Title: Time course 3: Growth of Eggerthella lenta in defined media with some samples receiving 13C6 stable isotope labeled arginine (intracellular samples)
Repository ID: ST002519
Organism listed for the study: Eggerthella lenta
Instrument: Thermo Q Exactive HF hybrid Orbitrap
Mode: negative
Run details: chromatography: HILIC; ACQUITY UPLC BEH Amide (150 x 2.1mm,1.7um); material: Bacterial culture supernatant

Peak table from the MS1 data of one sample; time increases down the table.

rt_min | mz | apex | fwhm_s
7.33 | 116.9326 | 4.7e4 | 10
7.33 | 95.9762 | 3.1e4 | 39
7.33 | 144.0455 | 1.4e4 | 7
7.33 | 127.0150 | 1.2e4 | 6
7.33 | 112.9634 | 1.0e4 | 21
7.33 | 302.8991 | 1.0e4 | 15
7.33 | 89.9257 | 9.7e3 | 9
7.33 | 174.8283 | 9.6e3 | 5
7.35 | 333.8961 | 1.9e4 | 20
7.35 | 221.8748 | 1.1e4 | 4
7.35 | 128.0716 | 9.8e3 | 13
7.36 | 201.8591 | 6.4e4 | 23
7.36 | 201.9062 | 4.1e4 | 23
7.36 | 131.0542 | 3.8e4 | 19
7.36 | 97.9314 | 3.3e4 | 55
7.36 | 236.8173 | 2.1e4 | 19
7.36 | 128.0616 | 2.1e4 | 30
7.36 | 385.8337 | 1.8e4 | 42
7.36 | 130.9290 | 1.6e4 | 25
7.36 | 159.8929 | 8.4e3 | 9
7.37 | 129.0194 | 4.9e4 | 90
7.37 | 142.9818 | 3.6e4 | 21
7.37 | 307.8563 | 3.4e4 | 35
7.37 | 168.9811 | 2.2e4 | 35
7.37 | 434.8082 | 1.8e4 | 24
7.37 | 385.8685 | 1.6e4 | 25
7.37 | 314.8354 | 1.5e4 | 7
7.37 | 275.8880 | 1.5e4 | 41
7.37 | 307.8813 | 1.4e4 | 5
7.37 | 145.9560 | 1.2e4 | 11
7.37 | 339.7968 | 1.1e4 | 10
7.37 | 286.8414 | 8.5e3 | 4
7.38 | 261.8512 | 2.2e4 | 24
7.38 | 99.9077 | 9.8e3 | 11
7.40 | 100.9261 | 5.7e4 | 17
7.40 | 61.9973 | 2.1e4 | 7
7.40 | 172.8304 | 1.4e4 | 12
7.40 | 136.8948 | 1.4e4 | 8
7.41 | 73.0295 | 6.5e4 | 36
7.41 | 192.9114 | 4.6e4 | 41
7.41 | 311.8337 | 4.1e4 | 48
7.41 | 178.0511 | 3.1e4 | 67
7.41 | 80.9749 | 2.6e4 | 33
7.41 | 119.0235 | 2.0e4 | 18
7.41 | 82.9720 | 1.5e4 | 21
7.41 | 143.0544 | 1.5e4 | 9
7.41 | 225.9060 | 1.4e4 | 16
7.41 | 200.8530 | 1.0e4 | 5
7.43 | 102.9379 | 4.6e4 | 27
7.43 | 403.8789 | 3.8e4 | 24
7.43 | 283.9135 | 1.6e4 | 17
7.43 | 176.8953 | 1.4e4 | 18
7.43 | 236.8706 | 1.2e4 | 23
7.43 | 273.8836 | 1.2e4 | 6
7.43 | 140.9861 | 1.1e4 | 7
7.43 | 231.9969 | 8.8e3 | 11
7.44 | 379.8215 | 2.1e4 | 22
7.44 | 335.9122 | 1.9e4 | 8
7.44 | 506.7729 | 1.4e4 | 25
7.44 | 128.0375 | 1.4e4 | 7
7.44 | 103.0402 | 8.2e3 | 7
7.45 | 133.0667 | 5.2e4 | 57
7.45 | 100.9377 | 5.1e4 | 15
7.45 | 274.8912 | 3.1e4 | 22
7.45 | 195.9139 | 2.2e4 | 39
7.45 | 128.0089 | 2.1e4 | 45
7.45 | 187.8889 | 1.8e4 | 38
7.45 | 84.0091 | 1.0e4 | 7
7.46 | 310.8420 | 1.8e4 | 16
7.46 | 362.8755 | 1.1e4 | 7
7.48 | 309.8569 | 1.5e4 | 5
7.48 | 189.9214 | 1.3e4 | 10
7.48 | 334.7978 | 9.5e3 | 6
7.49 | 234.8724 | 1.8e4 | 38
7.49 | 242.8731 | 1.7e4 | 36
7.49 | 239.8716 | 1.6e4 | 22
7.49 | 128.0380 | 1.4e4 | 9
7.49 | 307.8971 | 1.4e4 | 6
7.49 | 102.9339 | 1.1e4 | 3
7.49 | 117.9311 | 1.1e4 | 6
7.49 | 357.8729 | 9.1e3 | 8
7.51 | 115.9168 | 6.4e4 | 14
7.51 | 238.8703 | 2.1e4 | 13
7.51 | 144.9123 | 1.7e4 | 10
7.52 | 61.9976 | 1.6e4 | 10
7.52 | 101.9535 | 1.2e4 | 8
7.52 | 126.8811 | 1.1e4 | 14
7.52 | 340.8560 | 1.0e4 | 8
7.52 | 286.8414 | 1.0e4 | 7
7.52 | 356.8310 | 9.6e3 | 4
7.52 | 240.9031 | 9.6e3 | 11
7.52 | 141.0306 | 7.8e3 | 6
7.52 | 113.9486 | 7.2e3 | 10
7.53 | 116.9054 | 5.5e4 | 14
7.53 | 194.8978 | 1.5e4 | 7
7.53 | 190.9233 | 1.2e4 | 13
7.54 | 191.9323 | 1.8e4 | 43
7.54 | 89.9258 | 9.1e3 | 6
7.55 | 404.8466 | 1.4e4 | 18
7.55 | 453.8217 | 1.2e4 | 10
